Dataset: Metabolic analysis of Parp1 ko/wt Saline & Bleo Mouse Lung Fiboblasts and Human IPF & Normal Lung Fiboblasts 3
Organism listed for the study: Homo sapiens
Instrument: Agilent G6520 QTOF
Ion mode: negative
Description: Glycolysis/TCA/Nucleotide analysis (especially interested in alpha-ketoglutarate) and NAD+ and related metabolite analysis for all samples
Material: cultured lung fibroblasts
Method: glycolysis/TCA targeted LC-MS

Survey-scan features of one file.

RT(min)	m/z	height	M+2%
0.12	248.039	1.3e3	-
0.12	417.069	7.9e2	-
0.17	357.933	8.6e2	-
0.17	311.170	7.0e2	-
0.20	435.079	9.2e2	-
0.28	481.962	6.4e2	-
0.30	174.992	8.7e2	-
0.30	978.982	7.8e2	-
0.30	183.002	7.5e2	-
0.30	1046.001	6.7e2	-
0.32	113.022	6.3e2	-
0.33	181.008	8.1e2	-
0.33	286.915	6.0e2	-
0.35	171.102	7.1e2	-
0.36	807.987	1.4e3	-
0.36	223.019	7.5e2	-
0.36	174.988	6.6e2	-
0.38	262.059	6.1e2	-
0.40	303.232	5.8e2	-
0.41	210.931	1.3e3	-
0.43	357.929	8.0e2	-
0.46	284.269	1.4e3	-
0.46	312.907	8.0e2	-
0.48	417.073	8.0e2	-
0.50	208.072	1.6e3	-
0.51	177.037	7.6e2	-
0.53	174.988	9.8e2	-
0.53	209.072	6.5e2	-
0.53	293.177	6.2e2	-
0.55	262.065	5.9e2	-
0.60	330.917	1.0e3	-
0.60	796.020	9.5e2	-
0.60	305.016	8.9e2	-
0.60	1046.007	7.4e2	-
0.60	150.932	7.3e2	-
0.61	311.165	7.3e2	-
0.61	994.026	6.8e2	-
0.63	121.030	1.2e3	-
0.63	151.048	6.8e2	-
0.63	449.098	6.7e2	-
